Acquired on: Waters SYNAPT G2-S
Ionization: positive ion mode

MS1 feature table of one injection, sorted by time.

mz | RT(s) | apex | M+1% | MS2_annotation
417.035 | 540 | 8.7e2 | - |
457.273 | 540 | 8.2e2 | - |
103.076 | 544 | 2.9e3 | - |
837.233 | 544 | 2.0e3 | - |
325.212 | 544 | 9.7e2 | - |
613.179 | 544 | 8.1e2 | - |
503.105 | 544 | 7.6e2 | - |
762.214 | 548 | 4.4e3 | - |
195.113 | 548 | 7.9e2 | - |
309.216 | 551 | 1.4e3 | - |
334.337 | 551 | 1.0e3 | - |
187.144 | 556 | 2.4e3 | 19 |
506.275 | 556 | 8.1e2 | - |
537.163 | 556 | 7.5e2 | - |
354.284 | 560 | 6.3e3 | - |
209.166 | 560 | 1.8e3 | - |
800.233 | 560 | 9.5e2 | - |
166.159 | 565 | 8.0e2 | - |
401.234 | 573 | 8.3e2 | - |
415.035 | 576 | 2.4e3 | - |
801.234 | 576 | 1.1e3 | - |
162.112 | 580 | 1.1e4 | - |
236.149 | 580 | 1.6e3 | - |
103.039 | 580 | 1.2e3 | - |
283.164 | 580 | 1.2e3 | - |
334.333 | 580 | 9.9e2 | - |
326.965 | 580 | 8.0e2 | - |
351.094 | 585 | 7.7e2 | - |
307.203 | 588 | 7.9e2 | - |
664.457 | 588 | 7.8e2 | - |
290.173 | 588 | 7.6e2 | - |
173.128 | 596 | 2.0e3 | - |
192.123 | 601 | 2.9e3 | - |
688.196 | 601 | 2.2e3 | 28 |
225.145 | 601 | 1.1e3 | - |
838.234 | 601 | 9.8e2 | - |
255.134 | 605 | 8.2e2 | - |
146.093 | 605 | 8.2e2 | - |
134.118 | 613 | 1.6e3 | - |
751.235 | 617 | 9.9e2 | - |
283.174 | 621 | 1.1e3 | - |
239.149 | 630 | 9.2e2 | - |
145.098 | 633 | 1.8e3 | - |
160.133 | 637 | 9.2e2 | - |
664.451 | 637 | 9.0e2 | - |
371.223 | 641 | 7.9e2 | - |
375.097 | 645 | 1.7e3 | - |
110.071 | 645 | 1.6e3 | - |
161.024 | 645 | 1.2e3 | - |
512.413 | 645 | 1.0e3 | 50 |
281.048 | 650 | 1.3e4 | - |
263.037 | 650 | 5.2e3 | - |
309.217 | 653 | 1.6e3 | - |
212.842 | 653 | 1.5e3 | - |
663.454 | 653 | 1.3e3 | - |
196.868 | 653 | 1.3e3 | - |
514.536 | 653 | 7.5e2 | - |
324.325 | 658 | 8.0e2 | - |
556.439 | 658 | 7.5e2 | - |
240.232 | 662 | 5.6e3 | 17 |
310.200 | 662 | 2.8e3 | 27 |
144.982 | 662 | 1.2e3 | - |
613.174 | 662 | 1.1e3 | - |
294.206 | 662 | 1.1e3 | - |
250.127 | 662 | 1.1e3 | - |
237.160 | 662 | 1.1e3 | - |
221.084 | 662 | 9.5e2 | - |
154.086 | 662 | 9.2e2 | - |
156.077 | 665 | 1.1e3 | - |
371.326 | 665 | 1.0e3 | - |
307.201 | 665 | 8.9e2 | - |
310.149 | 670 | 1.2e3 | - |
283.176 | 678 | 1.1e3 | - |
689.197 | 678 | 9.7e2 | - |
166.107 | 686 | 2.3e3 | - |
356.188 | 686 | 1.1e3 | - |
209.165 | 686 | 8.2e2 | - |
351.089 | 698 | 1.2e3 | - |
265.034 | 702 | 8.6e2 | - |
537.163 | 702 | 8.3e2 | - |
211.913 | 707 | 7.8e2 | - |
663.449 | 710 | 1.3e3 | - |
252.170 | 710 | 1.1e3 | - |
282.153 | 710 | 8.4e2 | - |
399.034 | 718 | 1.3e3 | - |
127.073 | 718 | 1.1e3 | - |
312.164 | 727 | 1.6e3 | - |
283.173 | 735 | 8.1e2 | - |
227.183 | 743 | 1.6e3 | - |
181.159 | 743 | 1.0e3 | - |
837.223 | 747 | 1.0e3 | - |
325.211 | 747 | 7.7e2 | - |
613.177 | 750 | 1.2e3 | - |
228.089 | 750 | 1.0e3 | - |
537.166 | 750 | 8.2e2 | - |
158.951 | 759 | 1.2e3 | - |
182.987 | 763 | 7.8e2 | - |
210.157 | 767 | 1.1e3 | - |
285.000 | 767 | 1.0e3 | - |
212.988 | 767 | 8.0e2 | - |
371.326 | 772 | 7.7e2 | - |
710.202 | 772 | 7.7e2 | - |
251.041 | 772 | 7.5e2 | - |
307.047 | 775 | 1.4e3 | - |
446.132 | 775 | 9.1e2 | - |
340.195 | 784 | 8.1e2 | - |
429.234 | 784 | 7.6e2 | - |
612.184 | 787 | 2.3e3 | - |
359.123 | 792 | 1.6e3 | - |
241.237 | 792 | 8.5e2 | - |
158.096 | 792 | 7.5e2 | - |
150.112 | 795 | 2.9e3 | - |
265.001 | 804 | 1.1e3 | - |
800.247 | 804 | 9.6e2 | - |
371.324 | 804 | 8.5e2 | - |
132.102 | 807 | 9.4e2 | - |
743.525 | 812 | 7.6e2 | - |
144.982 | 816 | 1.4e3 | - |
265.035 | 816 | 1.2e3 | - |
401.071 | 820 | 3.9e3 | - |
800.412 | 820 | 1.2e3 | - |
216.928 | 820 | 8.5e2 | - |
328.208 | 820 | 7.6e2 | - |
240.001 | 824 | 9.5e2 | - |
751.227 | 824 | 8.9e2 | - |
296.169 | 829 | 1.5e3 | - |
219.050 | 829 | 1.2e3 | - |
146.980 | 829 | 7.7e2 | - |
205.034 | 832 | 6.5e3 | - |
296.294 | 832 | 8.3e2 | - |
233.955 | 832 | 8.2e2 | - |
283.011 | 832 | 7.9e2 | - |
138.951 | 836 | 2.9e3 | - |
140.967 | 836 | 2.6e3 | - |
376.997 | 836 | 8.5e2 | - |
399.034 | 841 | 2.8e3 | 20 |
268.263 | 841 | 2.0e3 | - |
245.027 | 841 | 1.9e3 | - |
155.978 | 841 | 1.5e3 | - |
403.071 | 841 | 9.4e2 | - |
374.998 | 844 | 3.1e3 | - |
184.993 | 844 | 1.3e3 | - |
264.038 | 849 | 2.6e3 | - |
198.972 | 849 | 2.3e3 | - |
154.982 | 849 | 9.8e2 | - |
265.037 | 852 | 1.4e3 | - |
157.961 | 852 | 1.3e3 | - |
168.047 | 852 | 8.5e2 | - |
357.210 | 852 | 8.3e2 | - |
180.998 | 857 | 3.6e3 | - |
298.022 | 861 | 2.2e3 | - |
722.509 | 861 | 9.1e2 | - |
170.977 | 864 | 4.4e3 | - |
220.990 | 864 | 9.5e2 | - |
206.035 | 869 | 1.3e3 | - |
162.988 | 873 | 3.2e3 | - |
402.072 | 873 | 1.2e3 | - |
123.055 | 873 | 8.9e2 | - |
156.962 | 878 | 9.3e3 | - |
418.045 | 878 | 1.5e3 | - |
714.720 | 878 | 9.5e2 | - |
800.335 | 881 | 1.2e3 | - |
158.959 | 881 | 1.0e3 | - |
779.693 | 881 | 1.0e3 | - |
340.195 | 881 | 9.1e2 | - |
343.294 | 886 | 1.4e3 | - |
177.003 | 889 | 3.1e3 | - |
375.097 | 889 | 1.9e3 | 25 |
227.184 | 889 | 1.4e3 | - |
195.014 | 889 | 8.0e2 | - |
223.045 | 893 | 1.0e3 | - |
181.999 | 893 | 7.9e2 | - |
445.263 | 893 | 7.6e2 | - |
173.988 | 898 | 1.5e3 | - |
240.965 | 898 | 1.3e3 | - |
419.043 | 898 | 1.3e3 | - |
297.021 | 901 | 1.1e4 | - |
299.019 | 901 | 2.0e3 | 20 |
228.089 | 901 | 1.2e3 | - |
400.036 | 901 | 9.4e2 | - |
375.998 | 901 | 8.5e2 | - |
281.010 | 901 | 7.5e2 | - |
263.037 | 906 | 1.4e4 | - |
282.049 | 906 | 5.4e3 | - |
417.044 | 906 | 5.1e3 | - |
383.060 | 906 | 2.4e3 | 27 |
279.011 | 906 | 2.0e3 | - |
143.014 | 906 | 1.6e3 | - |
265.035 | 906 | 1.4e3 | - |
356.988 | 906 | 9.3e2 | - |
721.493 | 906 | 8.5e2 | - |
196.884 | 906 | 8.0e2 | - |
103.956 | 914 | 2.6e3 | - |
144.982 | 914 | 1.4e3 | - |
176.107 | 914 | 7.6e2 | - |
832.236 | 918 | 7.5e4 | 78 |
281.048 | 918 | 3.2e4 | - |
226.180 | 918 | 8.9e3 | - |
359.024 | 918 | 3.8e3 | 25 |
239.001 | 918 | 3.5e3 | - |
495.021 | 918 | 8.7e2 | - |
283.047 | 921 | 3.8e3 | - |
161.024 | 921 | 2.8e3 | - |
235.912 | 921 | 1.5e3 | - |
316.977 | 921 | 8.2e2 | - |
192.888 | 926 | 2.8e3 | - |
343.016 | 926 | 1.5e3 | - |
105.954 | 926 | 1.4e3 | - |
751.219 | 926 | 1.2e3 | - |
341.017 | 935 | 6.4e3 | - |
194.886 | 935 | 2.5e3 | - |
233.914 | 935 | 1.7e3 | - |
787.616 | 935 | 1.4e3 | - |
151.862 | 935 | 1.0e3 | - |
813.632 | 938 | 1.9e3 | - |
801.631 | 938 | 1.9e3 | - |
775.616 | 938 | 1.5e3 | - |
413.265 | 938 | 9.8e2 | - |
839.649 | 938 | 9.8e2 | - |
153.860 | 938 | 8.9e2 | - |
209.914 | 943 | 2.0e3 | - |
780.709 | 943 | 1.6e3 | 63 |
792.698 | 943 | 1.5e3 | 58 |
766.683 | 943 | 1.2e3 | - |
754.687 | 943 | 1.0e3 | - |
505.103 | 943 | 9.3e2 | - |
833.726 | 943 | 8.2e2 | - |
832.733 | 943 | 8.1e2 | - |
740.671 | 943 | 8.0e2 | - |
761.596 | 943 | 8.0e2 | - |
841.663 | 947 | 4.3e3 | 45 |
794.718 | 947 | 4.0e3 | 57 |
803.645 | 947 | 3.6e3 | 58 |
835.745 | 947 | 3.3e3 | - |
820.736 | 947 | 3.1e3 | - |
789.632 | 947 | 2.9e3 | 52 |
768.703 | 947 | 2.8e3 | 46 |
809.733 | 947 | 2.8e3 | - |
821.733 | 947 | 2.6e3 | - |
834.748 | 947 | 2.4e3 | 64 |
400.983 | 947 | 1.9e3 | - |
787.675 | 947 | 1.9e3 | - |
825.691 | 947 | 1.8e3 | - |
846.751 | 947 | 1.8e3 | - |
813.686 | 947 | 1.7e3 | - |
827.644 | 947 | 1.7e3 | 70 |
523.468 | 947 | 1.6e3 | - |
799.671 | 947 | 1.6e3 | - |
806.719 | 947 | 1.5e3 | 73 |
252.939 | 947 | 1.4e3 | - |
795.713 | 947 | 1.2e3 | - |
801.680 | 947 | 1.2e3 | - |
773.658 | 947 | 1.1e3 | - |
575.500 | 947 | 1.0e3 | - |
286.988 | 947 | 9.7e2 | - |
577.123 | 947 | 9.2e2 | - |
815.663 | 947 | 8.6e2 | - |
811.671 | 947 | 8.5e2 | - |
351.095 | 947 | 8.3e2 | - |
210.991 | 947 | 7.7e2 | - |
301.004 | 947 | 7.6e2 | - |
355.069 | 950 | 1.3e4 | - |
415.035 | 950 | 7.6e3 | - |
817.661 | 950 | 6.5e3 | 54 |
326.965 | 950 | 5.3e3 | - |
823.747 | 950 | 4.5e3 | - |
808.731 | 950 | 4.4e3 | 26 |
782.718 | 950 | 4.0e3 | 57 |
266.998 | 950 | 3.9e3 | - |
829.664 | 950 | 3.6e3 | 72 |
815.645 | 950 | 3.6e3 | 62 |
343.991 | 950 | 2.6e3 | 33 |
417.033 | 950 | 2.5e3 | 44 |
324.986 | 950 | 2.0e3 | - |
211.913 | 950 | 1.7e3 | - |
343.014 | 950 | 1.6e3 | - |
549.483 | 950 | 1.5e3 | - |
803.656 | 950 | 1.4e3 | 66 |
328.962 | 950 | 1.4e3 | - |
267.998 | 950 | 1.3e3 | - |
839.702 | 950 | 1.2e3 | - |
780.697 | 950 | 1.1e3 | - |
489.052 | 950 | 1.0e3 | - |
290.014 | 950 | 7.8e2 | - |
796.734 | 955 | 7.0e3 | 58 | TG 46:0, C49H94O6 [M+NH4]+
843.678 | 955 | 6.6e3 | 56 |
831.677 | 955 | 6.3e3 | 50 |
848.763 | 955 | 6.2e3 | 67 |
837.764 | 955 | 5.3e3 | - |
801.692 | 955 | 2.4e3 | 58 |
841.717 | 955 | 1.7e3 | 67 |
537.483 | 955 | 1.6e3 | - |
847.747 | 955 | 1.6e3 | - |
209.012 | 955 | 1.6e3 | - |
601.515 | 955 | 1.1e3 | - |
358.067 | 955 | 1.0e3 | - |
822.749 | 958 | 7.2e3 | 59 |
810.747 | 958 | 6.9e3 | 57 | TG 47:0, C50H96O6 [M+NH4]+
836.762 | 958 | 5.0e3 | - |
268.978 | 958 | 2.8e3 | - |
844.677 | 958 | 2.6e3 | - |
342.017 | 958 | 2.4e3 | - |
829.720 | 958 | 2.4e3 | 57 |
551.500 | 958 | 2.2e3 | 47 |
827.703 | 958 | 2.2e3 | 67 |
815.703 | 958 | 2.0e3 | 58 |
577.516 | 958 | 1.6e3 | - |
250.941 | 958 | 1.4e3 | - |
291.993 | 958 | 1.2e3 | - |
824.764 | 963 | 1.0e4 | 46 |
845.693 | 963 | 6.6e3 | 57 |
416.035 | 963 | 2.9e3 | - |
819.661 | 963 | 1.2e3 | 39 |
603.530 | 963 | 1.2e3 | - |
668.614 | 963 | 8.6e2 | - |
401.983 | 963 | 7.9e2 | - |
838.776 | 967 | 5.9e3 | 40 |
839.790 | 967 | 2.1e3 | 36 |
120.982 | 967 | 1.3e3 | - |
843.736 | 967 | 1.2e3 | 79 |
579.529 | 967 | 1.1e3 | - |
689.187 | 967 | 1.1e3 | - |
565.516 | 967 | 9.7e2 | - |
207.032 | 972 | 3.1e3 | - |
429.087 | 972 | 2.9e3 | - |
267.967 | 972 | 1.0e3 | - |
237.079 | 972 | 9.4e2 | - |
787.599 | 972 | 8.6e2 | - |
849.773 | 975 | 1.4e3 | - |
269.966 | 975 | 1.3e3 | - |
223.063 | 975 | 1.2e3 | - |
308.025 | 975 | 7.8e2 | - |
357.011 | 979 | 3.0e3 | - |
371.099 | 979 | 1.3e3 | - |
696.646 | 979 | 9.4e2 | - |
191.001 | 979 | 8.7e2 | - |
223.027 | 979 | 8.7e2 | - |
357.067 | 984 | 3.0e3 | - |
327.965 | 984 | 1.8e3 | - |
282.993 | 984 | 8.1e2 | - |
237.160 | 984 | 7.7e2 | - |
345.989 | 984 | 7.6e2 | - |
356.069 | 987 | 4.7e3 | - |
237.233 | 987 | 9.1e2 | - |
212.165 | 987 | 8.9e2 | - |
222.085 | 987 | 8.8e2 | - |
208.032 | 987 | 7.6e2 | - |
519.136 | 992 | 1.6e3 | - |
504.105 | 992 | 1.3e3 | - |
540.159 | 992 | 8.6e2 | - |
764.534 | 992 | 7.7e2 | - |
269.978 | 992 | 7.5e2 | - |
538.161 | 996 | 3.4e3 | - |
209.165 | 996 | 2.2e3 | - |
149.060 | 996 | 1.5e3 | - |
294.205 | 996 | 1.2e3 | - |
690.189 | 996 | 9.4e2 | - |
372.064 | 996 | 8.6e2 | - |
726.223 | 996 | 8.3e2 | - |
551.629 | 1000 | 3.5e3 | - |
556.438 | 1000 | 1.1e3 | - |
328.211 | 1000 | 7.9e2 | - |
297.217 | 1004 | 1.4e3 | - |
102.091 | 1004 | 1.3e3 | - |
224.164 | 1004 | 8.7e2 | - |
298.046 | 1007 | 8.8e2 | - |
457.268 | 1007 | 8.5e2 | - |
359.009 | 1007 | 8.4e2 | - |
139.123 | 1007 | 7.8e2 | - |
429.243 | 1007 | 7.6e2 | - |
297.045 | 1012 | 2.6e3 | - |
752.230 | 1012 | 1.7e3 | - |
221.084 | 1021 | 2.5e3 | - |
750.518 | 1021 | 1.5e3 | - |
430.087 | 1021 | 1.4e3 | - |
358.012 | 1021 | 1.3e3 | - |
206.117 | 1024 | 1.7e3 | - |
138.091 | 1024 | 1.2e3 | - |
136.062 | 1024 | 9.1e2 | - |
600.465 | 1024 | 8.9e2 | - |
552.632 | 1024 | 8.9e2 | - |
758.217 | 1029 | 7.5e4 | - |
686.198 | 1029 | 3.9e4 | - |
763.214 | 1029 | 4.5e3 | - |
614.178 | 1029 | 3.3e3 | - |
837.769 | 1029 | 1.4e3 | - |
227.182 | 1029 | 1.3e3 | - |
786.602 | 1029 | 8.5e2 | - |
823.740 | 1029 | 8.4e2 | - |
210.168 | 1029 | 7.7e2 | - |
310.200 | 1033 | 2.7e3 | 30 |
503.105 | 1033 | 2.4e3 | - |
125.071 | 1033 | 1.8e3 | - |
822.746 | 1033 | 1.5e3 | - |
690.195 | 1033 | 1.2e3 | - |
152.107 | 1033 | 1.1e3 | - |
418.032 | 1033 | 8.2e2 | - |
347.313 | 1033 | 7.5e2 | - |
688.196 | 1036 | 8.2e3 | - |
166.159 | 1036 | 1.0e3 | - |
